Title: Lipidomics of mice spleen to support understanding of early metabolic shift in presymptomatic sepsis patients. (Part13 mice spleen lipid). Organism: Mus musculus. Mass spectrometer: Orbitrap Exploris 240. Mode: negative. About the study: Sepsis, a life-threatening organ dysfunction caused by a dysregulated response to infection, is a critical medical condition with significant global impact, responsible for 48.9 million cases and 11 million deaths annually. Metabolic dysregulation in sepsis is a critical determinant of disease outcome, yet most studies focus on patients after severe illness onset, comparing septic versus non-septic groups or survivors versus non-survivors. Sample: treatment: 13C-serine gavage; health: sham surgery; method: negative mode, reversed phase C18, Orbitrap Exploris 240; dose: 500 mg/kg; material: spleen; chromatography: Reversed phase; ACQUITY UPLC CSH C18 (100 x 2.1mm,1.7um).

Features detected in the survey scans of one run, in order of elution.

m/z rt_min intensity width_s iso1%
489.259 1.32 1.9e5 3 34
347.259 1.32 1.6e5 4 29
256.955 1.33 7.2e5 35 6
373.045 1.34 7.6e5 3 28
563.069 1.34 5.9e5 4 47
426.031 1.34 5.8e5 3 22
436.060 1.34 4.3e5 3 21
562.012 1.34 4.2e5 3 32
579.063 1.34 3.7e5 3 54
581.996 1.34 3.4e5 3 38
515.956 1.34 3.2e5 6 29
499.072 1.34 3.0e5 3 37
571.970 1.34 2.3e5 5 45
204.974 1.34 1.7e5 20 -
446.088 1.34 1.4e5 3 -
591.955 1.34 1.4e5 3 -
228.960 1.34 1.2e5 33 -
507.061 1.34 1.2e5 5 -
593.024 1.34 1.1e5 3 -
551.069 1.34 1.1e5 3 -
555.978 1.34 1.1e5 3 -
592.023 1.34 1.1e5 3 -
587.960 1.35 5.3e5 3 47
608.318 1.35 2.2e5 4 38
544.997 1.35 1.7e5 6 45
670.288 1.35 1.7e5 5 49
597.988 1.35 1.7e5 3 50
299.044 1.35 1.6e5 7 -
480.310 1.35 1.5e5 4 -
229.874 1.35 1.5e5 29 -
738.276 1.35 1.2e5 4 -
828.113 1.35 1.1e5 4 65
475.071 1.35 1.0e5 5 -
298.047 1.36 2.2e5 7 -
549.017 1.36 2.1e5 4 47
207.976 1.36 1.7e5 34 -
534.968 1.36 1.1e5 6 -
252.997 1.36 1.1e5 27 -
528.310 1.37 3.1e5 4 30
346.018 1.37 1.4e5 34 -
502.138 1.37 1.1e5 26 -
567.941 1.37 1.1e5 5 -
563.033 1.38 7.8e5 4 44
581.958 1.38 5.3e5 3 40
571.929 1.38 2.0e5 5 46
593.097 1.41 4.0e5 5 -
902.132 1.41 2.5e5 3 -
594.097 1.41 2.5e5 5 -
572.384 1.41 2.4e5 4 -
447.063 1.41 2.3e5 5 40
903.131 1.41 2.3e5 3 78
663.997 1.41 2.3e5 6 -
611.985 1.41 1.9e5 5 -
225.008 1.41 1.5e5 4 -
377.273 1.41 1.1e5 4 -
566.346 1.42 7.9e5 5 28
627.067 1.42 7.1e5 4 55
621.092 1.42 6.6e5 5 56
203.087 1.42 6.5e5 4 -
594.014 1.42 6.4e5 6 41
656.021 1.42 5.8e5 4 40
224.027 1.42 5.8e5 4 -
645.072 1.42 5.8e5 5 -
551.087 1.42 5.6e5 3 39
583.985 1.42 5.2e5 5 40
549.090 1.42 4.1e5 5 47
241.057 1.42 3.9e5 4 -
619.016 1.42 3.9e5 7 -
604.043 1.42 3.3e5 5 55
620.093 1.42 2.8e5 5 -
509.100 1.42 2.8e5 3 -
590.043 1.42 2.8e5 3 -
620.016 1.42 2.6e5 5 54
498.093 1.42 2.5e5 3 -
203.074 1.42 2.4e5 3 -
703.347 1.42 2.4e5 4 -
487.113 1.42 2.3e5 3 -
641.378 1.42 2.2e5 4 -
201.071 1.42 2.0e5 3 -
665.995 1.42 1.9e5 5 -
771.335 1.42 1.6e5 3 -
632.817 1.42 1.4e5 9 -
638.833 1.42 1.4e5 12 -
688.039 1.42 1.3e5 5 -
730.085 1.42 1.3e5 5 -
591.136 1.42 1.2e5 3 -
567.056 1.42 1.2e5 4 -
630.990 1.42 1.1e5 5 -
551.012 1.42 1.1e5 5 -
650.044 1.42 1.0e5 5 -
608.988 1.43 7.7e5 6 41
621.957 1.43 5.5e5 6 45
240.058 1.43 5.2e5 4 -
463.095 1.43 4.7e5 3 40
497.092 1.43 4.4e5 3 -
225.025 1.43 4.3e5 4 -
499.091 1.43 3.1e5 4 -
674.025 1.43 3.0e5 4 44
974.153 1.43 2.8e5 3 85
499.071 1.43 2.0e5 3 -
544.039 1.43 1.8e5 4 -
1439.274 1.43 1.8e5 3 77
629.988 1.43 1.6e5 5 -
640.017 1.43 1.6e5 4 -
1037.132 1.43 1.5e5 3 -
501.068 1.43 1.3e5 5 -
1021.159 1.43 1.3e5 4 -
1035.132 1.43 1.3e5 3 -
545.039 1.43 1.3e5 3 -
627.949 1.43 1.2e5 5 -
733.045 1.43 1.2e5 3 -
623.029 1.44 1.4e5 5 -
669.114 1.44 1.1e5 4 -
595.096 1.44 1.0e5 5 -
623.954 1.45 6.2e5 7 50
556.304 1.45 4.6e5 3 -
646.073 1.45 2.2e5 6 -
631.985 1.45 1.5e5 5 -
647.071 1.45 1.5e5 6 -
664.997 1.45 1.3e5 5 -
485.338 1.47 7.0e5 4 22
355.028 1.47 1.2e5 32 -
677.981 1.48 3.0e5 3 -
478.294 1.49 3.9e5 5 25
299.002 1.50 2.5e5 32 -
489.209 1.50 1.1e5 3 -
462.080 1.51 8.1e5 4 19
563.033 1.51 7.7e5 5 45
581.958 1.51 5.5e5 5 48
591.987 1.51 3.1e5 3 43
466.074 1.51 2.4e5 4 -
447.064 1.51 2.3e5 4 43
225.008 1.51 2.2e5 3 -
417.207 1.51 2.1e5 3 21
430.096 1.51 1.2e5 4 22
261.892 1.51 1.2e5 32 -
436.132 1.51 1.2e5 3 -
592.362 1.51 9.8e4 4 33
449.109 1.51 9.7e4 4 -
637.052 1.53 1.4e5 4 57
228.960 1.53 1.1e5 32 -
571.929 1.54 1.6e5 5 40
609.059 1.54 1.0e5 3 -
655.062 1.57 3.1e5 4 49
673.987 1.57 1.3e5 3 57
663.958 1.57 1.2e5 4 49
436.283 1.62 5.6e5 5 23
219.175 1.66 3.3e5 4 16
567.088 1.67 2.5e5 3 43
701.982 1.67 1.3e5 3 49
683.057 1.68 4.3e5 3 48
691.953 1.68 2.1e5 4 55
462.299 1.70 2.0e5 5 29
637.053 1.71 1.0e5 7 -
207.837 1.73 3.8e5 32 -
533.041 1.73 1.0e5 4 36
606.038 1.78 1.1e5 9 -
596.010 1.79 3.5e5 9 47
502.027 1.80 7.3e5 4 37
205.840 1.80 3.7e5 31 -
217.866 1.80 2.1e5 31 -
523.056 1.80 1.7e5 4 33
471.941 1.80 1.3e5 4 30
209.834 1.80 1.3e5 32 -
252.997 1.80 1.0e5 31 -
478.092 1.80 1.0e5 3 -
476.095 1.80 1.0e5 3 -
481.969 1.81 7.7e5 4 33
445.079 1.81 4.6e5 4 32
541.980 1.81 2.3e5 4 46
440.027 1.81 2.2e5 4 -
485.964 1.81 2.1e5 3 24
229.874 1.81 1.7e5 32 -
516.079 1.81 1.7e5 4 -
506.050 1.81 1.6e5 4 48
440.119 1.81 1.3e5 3 27
441.027 1.81 1.2e5 3 30
489.086 1.81 1.2e5 4 22
254.957 1.81 1.1e5 29 -
552.009 1.81 1.1e5 4 43
531.952 1.81 1.1e5 4 30
487.125 1.81 1.0e5 4 37
607.077 1.82 3.8e5 5 47
563.069 1.82 3.5e5 4 41
626.002 1.82 2.7e5 5 60
581.994 1.82 2.4e5 5 44
636.031 1.82 1.2e5 9 41
303.939 1.82 1.0e5 30 -
215.868 1.89 2.7e5 32 -
655.977 1.89 1.5e5 4 55
219.845 1.90 7.0e5 32 -
221.842 1.90 4.7e5 32 -
341.049 1.90 3.0e5 33 -
257.819 1.90 1.9e5 30 -
637.088 1.90 1.1e5 5 48
255.822 1.91 1.8e5 32 -
229.920 1.91 1.3e5 30 -
225.897 1.92 1.3e5 32 -
636.349 1.92 1.0e5 5 38
502.137 1.93 1.2e5 30 -
577.084 1.96 5.9e5 7 42
596.009 1.96 3.6e5 6 39
637.052 1.96 2.4e5 7 -
606.038 1.96 1.2e5 5 49
502.859 1.99 2.7e5 22 -
720.092 1.99 2.3e5 7 -
738.015 1.99 1.8e5 8 57
694.034 1.99 1.8e5 8 -
378.918 1.99 1.7e5 8 -
668.032 2.00 5.4e5 6 -
625.105 2.00 4.6e5 6 52
371.066 2.00 3.4e5 4 -
203.074 2.00 2.8e5 4 -
687.003 2.00 2.5e5 3 -
695.032 2.00 1.7e5 6 -
227.494 2.00 1.4e5 4 -
365.884 2.00 1.4e5 55 -
625.030 2.00 1.4e5 5 -
720.978 2.00 1.3e5 5 -
665.155 2.00 1.2e5 5 -
203.087 2.01 8.2e5 5 -
297.047 2.01 8.0e5 4 -
225.025 2.01 7.1e5 4 -
701.086 2.01 7.1e5 5 56
561.132 2.01 6.0e5 4 -
695.109 2.01 5.9e5 5 58
675.024 2.01 5.5e5 6 44
730.039 2.01 5.0e5 5 57
607.137 2.01 4.3e5 5 63
562.132 2.01 3.8e5 3 48
664.059 2.01 3.6e5 3 -
1123.193 2.01 2.9e5 3 -
1122.192 2.01 2.6e5 4 -
748.045 2.01 2.4e5 5 -
1158.170 2.01 1.9e5 3 89
1183.170 2.01 1.8e5 5 85
681.023 2.01 1.7e5 4 -
610.267 2.01 1.6e5 4 -
255.770 2.01 1.6e5 7 -
615.118 2.01 1.6e5 4 -
694.110 2.01 1.5e5 6 -
201.071 2.01 1.4e5 5 -
706.006 2.01 1.3e5 5 -
635.058 2.01 1.3e5 5 -
617.116 2.01 1.1e5 5 -
683.005 2.02 6.5e5 7 58
658.003 2.02 4.6e5 6 47
719.091 2.02 4.5e5 6 -
693.035 2.02 3.2e5 7 -
693.134 2.02 2.3e5 3 -
624.109 2.02 2.2e5 6 -
721.090 2.02 1.8e5 6 -
704.005 2.02 1.7e5 8 -
714.034 2.02 1.4e5 8 -
308.907 2.02 1.1e5 35 -
667.116 2.03 4.1e5 5 45
723.009 2.03 3.4e5 6 68
623.109 2.03 3.1e5 6 -
678.062 2.03 2.6e5 6 48
762.058 2.03 1.8e5 6 -
618.057 2.03 1.5e5 3 -
709.019 2.03 1.1e5 6 -
889.369 2.04 5.1e5 3 76
669.034 2.04 3.1e5 6 -
327.233 2.04 3.0e5 3 -
743.133 2.04 1.5e5 6 -
474.192 2.05 2.5e5 4 -
523.062 2.05 2.5e5 3 -
524.062 2.05 1.4e5 3 -
417.244 2.05 1.2e5 3 -
677.023 2.05 1.0e5 3 -
764.056 2.05 1.0e5 4 -
464.163 2.06 4.2e5 4 25
445.239 2.06 3.0e5 4 -
321.904 2.08 1.2e5 8 -
257.819 2.09 1.6e5 5 -
232.764 2.09 1.6e5 5 -
217.866 2.09 1.5e5 6 -
261.892 2.09 1.1e5 5 -
219.845 2.11 5.5e5 5 -
221.842 2.11 3.7e5 5 -
207.837 2.11 3.0e5 5 -
577.084 2.11 2.8e5 5 42
215.868 2.11 2.1e5 7 -
596.010 2.11 1.7e5 3 43
255.822 2.11 1.5e5 5 -
204.974 2.11 1.0e5 5 -
299.002 2.12 2.2e5 6 -
502.138 2.12 1.2e5 6 -
229.920 2.12 1.0e5 6 -
494.105 2.13 5.6e5 3 20
493.242 2.13 4.0e5 7 -
513.117 2.13 1.6e5 3 -
489.246 2.13 1.4e5 3 -
225.897 2.13 1.4e5 7 -
515.114 2.13 1.4e5 3 -
346.018 2.13 1.2e5 7 -
458.128 2.14 3.1e5 3 -
671.099 2.14 2.7e5 3 -
523.061 2.14 2.2e5 4 44
672.100 2.14 2.1e5 3 -
452.139 2.14 2.1e5 3 -
477.141 2.14 1.8e5 3 -
488.116 2.14 1.0e5 2 -
371.066 2.15 5.9e5 7 28
595.101 2.15 4.3e5 4 57
672.137 2.16 3.7e5 6 31
248.900 2.16 2.2e5 7 -
508.876 2.16 1.9e5 9 -
751.514 2.16 1.6e5 4 -
412.192 2.16 1.1e5 7 -
339.200 2.17 8.4e5 5 20
297.153 2.17 7.2e5 5 17
752.510 2.17 6.0e5 4 46
735.520 2.17 5.3e5 3 32
507.121 2.17 5.0e5 8 42
265.148 2.17 4.7e5 5 12
365.246 2.17 4.7e5 3 18
277.184 2.17 4.5e5 5 23
429.195 2.17 4.1e5 4 33
604.150 2.17 4.1e5 6 30
683.504 2.17 3.3e5 5 37
495.221 2.17 3.3e5 7 27
291.200 2.17 3.0e5 5 14
293.179 2.17 2.2e5 5 14
305.215 2.17 2.1e5 5 -
309.174 2.17 1.9e5 5 14
1358.057 2.17 1.8e5 3 56
320.886 2.17 1.8e5 7 -
375.275 2.17 1.8e5 3 -
734.106 2.17 1.7e5 6 40
787.428 2.17 1.7e5 4 -
310.931 2.17 1.5e5 18 -
740.125 2.17 1.4e5 5 32
575.196 2.17 1.4e5 5 -
643.183 2.17 1.4e5 5 -
997.809 2.17 1.3e5 3 55
427.287 2.17 1.2e5 6 30
785.426 2.17 1.2e5 4 67
943.420 2.17 1.1e5 5 -
725.493 2.17 1.1e5 3 47
803.506 2.17 1.1e5 4 -
353.200 2.17 1.1e5 5 -
337.205 2.17 1.1e5 5 -
949.436 2.17 1.0e5 4 -
734.522 2.17 1.0e5 3 -
1011.407 2.17 1.0e5 4 -
784.425 2.17 9.8e4 4 -
474.192 2.18 5.6e5 6 24
440.889 2.18 3.3e5 19 11
802.094 2.18 1.3e5 5 -
417.244 2.19 5.8e5 7 26
429.266 2.19 2.9e5 7 28
542.179 2.19 2.4e5 7 -
802.400 2.19 2.0e5 6 -
343.994 2.19 1.1e5 8 -
803.396 2.20 3.2e5 6 63
801.399 2.20 2.1e5 6 -
513.226 2.20 2.0e5 7 -
807.394 2.20 1.0e5 5 -
373.045 2.21 1.1e5 7 -
458.128 2.23 5.1e5 4 19
303.233 2.23 4.4e5 4 22
452.139 2.23 2.7e5 4 20
477.141 2.23 2.3e5 5 29
225.897 2.23 1.3e5 8 -
465.207 2.23 1.1e5 3 -
859.346 2.23 9.9e4 3 -
494.105 2.24 6.6e5 5 29
584.078 2.24 2.7e5 4 55
513.117 2.24 2.3e5 5 26
464.074 2.24 1.7e5 3 -
517.241 2.24 1.6e5 5 -
489.246 2.24 1.4e5 5 27
488.116 2.24 1.2e5 4 -
655.976 2.25 4.0e5 3 52
493.242 2.25 3.4e5 11 30
666.005 2.25 2.0e5 3 54
466.071 2.25 1.3e5 3 -
346.018 2.25 1.1e5 8 -
680.058 2.25 1.1e5 4 49
239.949 2.25 1.1e5 9 -
637.050 2.26 4.7e5 4 50
707.076 2.26 1.8e5 4 57
734.095 2.26 1.7e5 3 60
217.866 2.26 1.7e5 7 -
645.948 2.26 1.4e5 3 46
591.118 2.26 1.2e5 4 47
256.955 2.27 6.1e5 8 -
447.064 2.27 4.8e5 5 35
785.092 2.27 3.6e5 4 77
299.002 2.27 2.6e5 6 -
816.022 2.27 1.4e5 3 60
228.960 2.27 1.0e5 6 -
210.950 2.28 6.9e5 7 -
787.066 2.28 3.3e5 4 65
805.993 2.28 2.7e5 4 66
682.035 2.28 2.0e5 3 -
229.920 2.28 1.1e5 7 -
653.080 2.29 5.6e5 4 49
